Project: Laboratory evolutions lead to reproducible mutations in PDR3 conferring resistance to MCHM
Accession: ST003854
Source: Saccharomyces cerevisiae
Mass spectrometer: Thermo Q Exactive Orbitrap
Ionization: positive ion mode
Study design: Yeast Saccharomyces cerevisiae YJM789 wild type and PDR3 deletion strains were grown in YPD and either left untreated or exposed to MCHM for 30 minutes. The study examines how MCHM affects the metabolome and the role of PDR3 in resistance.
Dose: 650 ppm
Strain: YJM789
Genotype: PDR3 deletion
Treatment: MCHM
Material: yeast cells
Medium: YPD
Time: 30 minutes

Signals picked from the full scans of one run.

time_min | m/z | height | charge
3.09 | 79.990 | 2.1e5 | -
3.10 | 112.518 | 2.4e6 | -
3.10 | 115.964 | 2.1e6 | -
3.10 | 140.996 | 2.1e6 | -
3.10 | 98.014 | 1.8e6 | -
3.10 | 132.032 | 1.8e6 | -
3.10 | 198.018 | 1.5e6 | -
3.10 | 134.530 | 1.5e6 | -
3.10 | 69.994 | 1.5e6 | -
3.10 | 157.989 | 1.5e6 | -
3.10 | 182.022 | 1.2e6 | -
3.10 | 207.018 | 1.2e6 | -
3.10 | 113.519 | 1.1e6 | -
3.10 | 236.957 | 1.0e6 | -
3.10 | 160.984 | 8.6e5 | -
3.10 | 227.010 | 8.2e5 | -
3.10 | 117.960 | 8.1e5 | -
3.10 | 199.015 | 7.9e5 | -
3.10 | 501.578 | 7.4e5 | 3
3.10 | 70.992 | 7.3e5 | -
3.10 | 98.962 | 7.0e5 | -
3.10 | 230.005 | 6.3e5 | -
3.10 | 200.013 | 6.1e5 | -
3.10 | 145.955 | 6.0e5 | -
3.10 | 277.974 | 5.9e5 | -
3.10 | 302.921 | 5.8e5 | -
3.10 | 92.007 | 4.8e5 | -
3.10 | 143.981 | 4.7e5 | -
3.10 | 120.524 | 4.3e5 | -
3.10 | 187.981 | 4.2e5 | -
3.10 | 134.032 | 4.0e5 | -
3.10 | 184.018 | 3.9e5 | -
3.10 | 238.953 | 3.8e5 | -
3.10 | 169.484 | 3.6e5 | -
3.10 | 207.477 | 3.6e5 | -
3.10 | 306.892 | 3.5e5 | -
3.10 | 289.889 | 3.1e5 | -
3.10 | 195.020 | 3.0e5 | -
3.10 | 201.976 | 2.9e5 | -
3.10 | 92.005 | 2.6e5 | -
3.10 | 100.957 | 2.6e5 | -
3.10 | 279.970 | 2.5e5 | -
3.10 | 83.072 | 2.3e5 | -
3.10 | 159.987 | 2.1e5 | -
3.10 | 380.337 | 2.0e5 | -
3.10 | 174.957 | 2.0e5 | -
3.10 | 265.195 | 1.8e5 | -
3.10 | 169.998 | 1.8e5 | -
3.10 | 153.045 | 1.6e5 | -
3.10 | 203.614 | 1.5e5 | -
3.11 | 100.511 | 2.0e6 | -
3.11 | 153.994 | 2.0e6 | -
3.11 | 110.024 | 1.8e6 | -
3.11 | 89.009 | 1.4e6 | -
3.11 | 121.024 | 1.2e6 | -
3.11 | 91.009 | 1.1e6 | -
3.11 | 142.991 | 7.3e5 | -
3.11 | 410.522 | 6.5e5 | 3
3.11 | 152.047 | 6.3e5 | -
3.11 | 140.962 | 5.0e5 | -
3.11 | 115.059 | 5.0e5 | -
3.11 | 112.967 | 4.8e5 | -
3.11 | 108.518 | 4.2e5 | -
3.11 | 130.035 | 4.1e5 | -
3.11 | 332.911 | 3.8e5 | -
3.11 | 209.013 | 3.4e5 | -
3.11 | 262.153 | 3.2e5 | -
3.11 | 385.693 | 2.9e5 | 2
3.11 | 223.015 | 2.6e5 | -
3.11 | 178.562 | 2.3e5 | -
3.11 | 247.943 | 2.0e5 | -
3.11 | 319.284 | 1.9e5 | -
3.11 | 332.331 | 1.7e5 | -
3.11 | 238.928 | 1.5e5 | -
3.11 | 114.517 | 1.4e5 | -
3.13 | 169.978 | 2.4e6 | -
3.13 | 328.916 | 2.2e6 | 1
3.13 | 99.014 | 2.2e6 | -
3.13 | 68.994 | 2.1e6 | -
3.13 | 90.009 | 1.8e6 | -
3.13 | 138.995 | 1.7e6 | -
3.13 | 110.017 | 1.4e6 | -
3.13 | 97.515 | 1.4e6 | -
3.13 | 88.510 | 1.3e6 | -
3.13 | 108.016 | 1.2e6 | -
3.13 | 77.999 | 1.1e6 | -
3.13 | 155.991 | 9.2e5 | -
3.13 | 257.465 | 8.7e5 | -
3.13 | 287.889 | 7.9e5 | -
3.13 | 129.959 | 7.6e5 | -
3.13 | 172.957 | 6.1e5 | -
3.13 | 168.484 | 5.3e5 | -
3.13 | 110.004 | 4.7e5 | -
3.13 | 304.892 | 4.7e5 | -
3.13 | 180.022 | 4.7e5 | -
3.13 | 170.985 | 4.4e5 | -
3.13 | 327.919 | 4.0e5 | -
3.13 | 248.148 | 3.8e5 | -
3.13 | 139.963 | 3.7e5 | -
3.13 | 159.969 | 3.6e5 | -
3.13 | 72.938 | 2.9e5 | -
3.13 | 199.996 | 2.2e5 | -
3.13 | 200.996 | 1.5e5 | -
3.14 | 152.036 | 2.0e6 | -
3.14 | 296.966 | 1.5e6 | -
3.14 | 95.546 | 1.3e6 | -
3.14 | 74.531 | 1.3e6 | -
3.14 | 124.042 | 1.3e6 | -
3.14 | 110.009 | 1.2e6 | -
3.14 | 141.051 | 1.2e6 | -
3.14 | 110.017 | 1.1e6 | -
3.14 | 82.014 | 8.0e5 | -
3.14 | 53.019 | 7.8e5 | -
3.14 | 122.521 | 7.6e5 | -
3.14 | 83.038 | 7.1e5 | -
3.14 | 169.046 | 7.0e5 | -
3.14 | 99.010 | 6.8e5 | -
3.14 | 94.043 | 6.2e5 | -
3.14 | 94.049 | 6.1e5 | -
3.14 | 103.051 | 6.1e5 | -
3.14 | 92.041 | 5.5e5 | -
3.14 | 83.537 | 5.3e5 | -
3.14 | 83.035 | 5.1e5 | -
3.14 | 74.034 | 5.1e5 | -
3.14 | 104.049 | 4.9e5 | -
3.14 | 119.025 | 4.4e5 | -
3.14 | 237.020 | 3.4e5 | -
3.14 | 298.964 | 3.1e5 | -
3.14 | 276.897 | 3.0e5 | -
3.14 | 272.942 | 2.8e5 | -
3.14 | 147.971 | 2.8e5 | -
3.14 | 128.951 | 2.6e5 | -
3.14 | 174.954 | 2.3e5 | -
3.14 | 197.013 | 2.1e5 | -
3.14 | 110.033 | 2.1e5 | -
3.14 | 116.059 | 2.1e5 | -
3.14 | 199.976 | 2.1e5 | -
3.14 | 117.103 | 1.4e5 | -
3.15 | 170.041 | 1.7e6 | -
3.15 | 115.558 | 1.5e6 | -
3.15 | 147.072 | 1.1e6 | -
3.15 | 115.059 | 1.1e6 | -
3.15 | 74.033 | 9.6e5 | -
3.15 | 415.854 | 9.5e5 | 3
3.15 | 104.547 | 8.7e5 | -
3.15 | 115.061 | 6.6e5 | -
3.15 | 165.068 | 5.7e5 | -
3.15 | 203.007 | 5.3e5 | -
3.15 | 213.983 | 4.2e5 | -
3.15 | 211.068 | 3.7e5 | -
3.15 | 255.939 | 3.7e5 | -
3.15 | 280.993 | 3.1e5 | -
3.15 | 160.965 | 3.0e5 | -
3.15 | 96.961 | 2.8e5 | -
3.15 | 244.024 | 2.5e5 | -
3.15 | 247.130 | 2.4e5 | -
3.15 | 239.149 | 1.9e5 | -
3.17 | 130.522 | 1.2e6 | -
3.17 | 555.595 | 7.8e5 | 3
3.17 | 175.492 | 3.2e5 | -
3.17 | 244.947 | 2.1e5 | -
3.17 | 112.087 | 1.3e5 | -
3.18 | 190.112 | 8.7e5 | 3
3.18 | 114.519 | 5.4e5 | -
3.19 | 156.593 | 2.0e6 | -
3.19 | 103.508 | 1.9e6 | -
3.19 | 104.508 | 1.5e6 | -
3.19 | 93.505 | 1.3e6 | -
3.19 | 149.953 | 8.2e5 | -
3.19 | 94.503 | 7.8e5 | -
3.19 | 162.985 | 5.8e5 | -
3.19 | 95.502 | 5.5e5 | -
3.19 | 151.950 | 5.0e5 | -
3.19 | 192.124 | 4.8e5 | -
3.19 | 164.982 | 4.4e5 | -
3.19 | 115.516 | 4.3e5 | -
3.19 | 249.458 | 3.9e5 | -
3.19 | 408.543 | 3.7e5 | -
3.19 | 209.986 | 3.6e5 | -
3.19 | 235.640 | 3.4e5 | -
3.19 | 336.910 | 3.4e5 | -
3.19 | 211.983 | 3.2e5 | -
3.19 | 153.949 | 2.9e5 | -
3.19 | 119.014 | 2.6e5 | -
3.19 | 108.023 | 2.5e5 | -
3.19 | 166.980 | 2.5e5 | -
3.19 | 266.166 | 2.4e5 | -
3.19 | 414.214 | 2.0e5 | -
3.21 | 146.981 | 1.3e6 | -
3.21 | 251.167 | 6.1e5 | -
3.21 | 82.023 | 5.5e5 | -
3.21 | 143.091 | 5.1e5 | -
3.21 | 490.580 | 3.3e5 | -
3.21 | 103.011 | 2.8e5 | -
3.21 | 284.172 | 2.6e5 | -
3.21 | 215.803 | 2.3e5 | -
3.21 | 252.163 | 2.3e5 | -
3.21 | 196.994 | 2.3e5 | -
3.21 | 257.179 | 1.9e5 | -
3.21 | 549.246 | 1.7e5 | -
3.21 | 128.082 | 1.6e5 | -
3.22 | 91.024 | 1.4e6 | -
3.22 | 199.132 | 8.7e5 | -
3.22 | 175.583 | 4.0e5 | -
3.22 | 223.161 | 4.0e5 | -
3.22 | 139.438 | 2.8e5 | -
3.22 | 242.983 | 1.4e5 | -
3.23 | 208.653 | 9.9e5 | -
3.23 | 194.650 | 8.0e5 | -
3.23 | 280.812 | 7.6e5 | -
3.23 | 279.165 | 6.6e5 | 3
3.23 | 61.042 | 4.3e5 | -
3.23 | 113.518 | 4.3e5 | -
3.23 | 222.656 | 2.8e5 | -
3.23 | 576.908 | 2.7e5 | -
3.25 | 70.013 | 1.9e6 | -
3.25 | 430.433 | 1.2e6 | -
3.25 | 430.684 | 1.1e6 | -
3.25 | 126.006 | 1.1e6 | -
3.25 | 154.486 | 8.9e5 | -
3.25 | 573.575 | 4.5e5 | 3
3.25 | 259.171 | 4.2e5 | -
3.25 | 189.980 | 3.2e5 | -
3.25 | 453.233 | 2.8e5 | -
3.25 | 175.501 | 2.7e5 | -
3.25 | 111.035 | 2.6e5 | -
3.25 | 177.977 | 2.1e5 | -
3.25 | 320.938 | 1.9e5 | -
3.26 | 312.943 | 2.3e6 | -
3.26 | 130.509 | 2.0e6 | -
3.26 | 112.039 | 2.0e6 | -
3.26 | 123.046 | 1.9e6 | -
3.26 | 91.028 | 1.7e6 | -
3.26 | 171.006 | 1.6e6 | -
3.26 | 271.917 | 1.3e6 | -
3.26 | 260.002 | 1.1e6 | -
3.26 | 83.518 | 1.0e6 | -
3.26 | 192.999 | 1.0e6 | -
3.26 | 145.515 | 9.9e5 | -
3.26 | 123.546 | 9.7e5 | -
3.26 | 190.505 | 9.5e5 | -
3.26 | 169.991 | 9.5e5 | -
3.26 | 113.534 | 8.5e5 | -
3.26 | 288.919 | 8.3e5 | -
3.26 | 106.029 | 8.2e5 | -
3.26 | 163.491 | 7.9e5 | -
3.26 | 167.515 | 7.5e5 | -
3.26 | 168.011 | 6.6e5 | -
3.26 | 151.023 | 6.6e5 | -
3.26 | 178.997 | 6.3e5 | -
3.26 | 143.011 | 6.3e5 | -
3.26 | 82.020 | 5.7e5 | -
3.26 | 118.047 | 5.5e5 | -
3.26 | 112.036 | 5.2e5 | -
3.26 | 260.011 | 5.2e5 | -
3.26 | 273.955 | 4.9e5 | -
3.26 | 154.005 | 4.8e5 | -
3.26 | 181.491 | 4.6e5 | -
3.26 | 70.511 | 4.6e5 | -
3.26 | 177.091 | 4.4e5 | -
3.26 | 103.035 | 3.9e5 | -
3.26 | 214.918 | 3.9e5 | -
3.26 | 146.519 | 3.8e5 | -
3.26 | 125.535 | 3.8e5 | -
3.26 | 125.046 | 3.7e5 | -
3.26 | 167.506 | 3.7e5 | -
3.26 | 115.035 | 3.5e5 | -
3.26 | 231.992 | 3.5e5 | -
3.26 | 225.030 | 3.4e5 | -
3.26 | 376.532 | 3.1e5 | -
3.26 | 82.519 | 3.0e5 | -
3.26 | 126.542 | 3.0e5 | -
3.26 | 426.928 | 2.9e5 | -
3.26 | 490.914 | 2.7e5 | -
3.26 | 106.992 | 2.4e5 | -
3.26 | 133.973 | 2.3e5 | -
3.26 | 340.011 | 2.2e5 | -
3.26 | 100.531 | 2.1e5 | -
3.26 | 148.019 | 1.9e5 | -
3.27 | 155.505 | 2.3e6 | -
3.27 | 185.024 | 2.2e6 | -
3.27 | 120.542 | 1.5e6 | -
3.27 | 146.500 | 1.3e6 | -
3.27 | 84.960 | 1.2e6 | -
3.27 | 218.975 | 9.3e5 | -
3.27 | 143.061 | 9.2e5 | -
3.27 | 227.045 | 9.0e5 | -
3.27 | 336.155 | 8.4e5 | 3
3.27 | 157.029 | 7.2e5 | -
3.27 | 79.019 | 7.2e5 | -
3.27 | 121.040 | 6.9e5 | -
3.27 | 260.925 | 6.6e5 | -
3.27 | 191.022 | 6.1e5 | -
3.27 | 92.523 | 6.0e5 | -
3.27 | 56.966 | 5.8e5 | -
3.27 | 144.992 | 5.6e5 | -
3.27 | 226.146 | 4.8e5 | -
3.27 | 109.035 | 4.3e5 | -
3.27 | 211.479 | 3.9e5 | -
3.27 | 120.045 | 3.8e5 | -
3.27 | 237.176 | 3.6e5 | -
3.27 | 173.117 | 3.6e5 | -
3.27 | 151.039 | 3.5e5 | -
3.27 | 116.002 | 3.3e5 | -
3.27 | 187.526 | 3.3e5 | -
3.27 | 234.970 | 3.1e5 | -
3.27 | 129.979 | 2.9e5 | -
3.27 | 80.989 | 2.8e5 | -
3.27 | 131.553 | 2.7e5 | -
3.27 | 199.510 | 2.6e5 | -
3.27 | 170.575 | 2.6e5 | -
3.27 | 79.516 | 2.6e5 | -
3.27 | 91.526 | 2.5e5 | -
3.27 | 174.002 | 2.3e5 | -
3.27 | 348.933 | 2.3e5 | -
3.27 | 181.040 | 2.1e5 | -
3.27 | 61.510 | 2.1e5 | -
3.27 | 165.008 | 2.0e5 | -
3.27 | 112.536 | 2.0e5 | -
3.27 | 236.986 | 1.9e5 | -
3.27 | 154.013 | 1.9e5 | -
3.27 | 91.525 | 1.9e5 | -
3.27 | 256.645 | 1.8e5 | -
3.27 | 213.019 | 1.8e5 | -
3.27 | 156.007 | 1.6e5 | -
3.29 | 218.985 | 2.3e6 | -
3.29 | 143.997 | 9.0e5 | -
3.29 | 240.162 | 7.1e5 | -
3.29 | 122.543 | 5.2e5 | -
3.29 | 100.033 | 5.2e5 | -
3.29 | 132.552 | 4.0e5 | -
3.29 | 176.516 | 3.7e5 | -
3.29 | 198.491 | 2.9e5 | -
3.29 | 122.542 | 2.9e5 | -
3.29 | 384.871 | 2.9e5 | -
3.29 | 385.902 | 2.8e5 | -
3.29 | 358.512 | 2.6e5 | -
3.29 | 113.538 | 2.3e5 | -
3.29 | 172.485 | 2.3e5 | -
3.29 | 176.084 | 2.2e5 | -
3.29 | 237.990 | 1.9e5 | -
3.29 | 329.946 | 1.7e5 | -
3.29 | 140.015 | 1.7e5 | -
3.29 | 272.998 | 1.4e5 | -
3.30 | 112.039 | 1.5e6 | -
3.30 | 90.508 | 1.1e6 | -
3.30 | 436.715 | 6.6e5 | 2
3.30 | 304.128 | 5.2e5 | -
3.30 | 111.036 | 4.9e5 | -
3.30 | 103.533 | 4.5e5 | -
3.30 | 260.675 | 3.5e5 | -
3.30 | 185.104 | 3.4e5 | -
3.30 | 200.985 | 3.3e5 | -
3.30 | 184.003 | 3.2e5 | -
3.30 | 177.958 | 3.0e5 | -
3.30 | 102.029 | 2.8e5 | -
3.30 | 191.089 | 2.6e5 | -
3.30 | 266.938 | 2.1e5 | -
3.30 | 231.971 | 2.1e5 | -
3.30 | 123.548 | 2.0e5 | -
3.31 | 310.155 | 7.1e5 | 3
3.31 | 193.974 | 4.1e5 | -
3.31 | 187.642 | 4.0e5 | -
3.31 | 248.995 | 3.3e5 | -
3.31 | 462.569 | 2.6e5 | 3
3.31 | 171.101 | 2.2e5 | -
3.31 | 184.486 | 2.1e5 | -
3.31 | 297.476 | 1.8e5 | -
3.31 | 315.977 | 1.6e5 | -
3.31 | 354.717 | 1.6e5 | -
3.33 | 353.193 | 7.9e5 | 3
3.33 | 390.173 | 5.7e5 | 3
3.33 | 739.358 | 4.8e5 | 3
3.33 | 166.028 | 3.5e5 | -
3.33 | 246.659 | 3.2e5 | -
3.33 | 464.728 | 3.0e5 | -
3.33 | 387.187 | 2.6e5 | -
3.33 | 328.502 | 2.6e5 | -
3.33 | 139.514 | 1.8e5 | -
3.33 | 83.072 | 1.6e5 | -
3.34 | 496.773 | 1.0e6 | 2
3.34 | 331.518 | 8.2e5 | 3
3.34 | 568.617 | 4.4e5 | 3
3.34 | 582.241 | 4.2e5 | 3
3.34 | 201.645 | 3.1e5 | -
3.34 | 453.554 | 3.1e5 | -
3.34 | 481.242 | 2.0e5 | -
3.34 | 202.510 | 1.5e5 | -
3.34 | 219.988 | 1.2e5 | -
3.35 | 243.151 | 2.0e6 | 2
3.35 | 329.834 | 1.3e6 | 3
3.35 | 357.513 | 7.9e5 | 3
3.35 | 730.015 | 3.0e5 | 3
3.35 | 419.883 | 3.0e5 | -
3.35 | 122.543 | 2.5e5 | -
3.35 | 143.598 | 2.2e5 | -
3.35 | 462.874 | 1.8e5 | -
3.35 | 109.996 | 1.7e5 | -
3.35 | 472.725 | 1.6e5 | -
3.37 | 242.617 | 1.1e6 | -
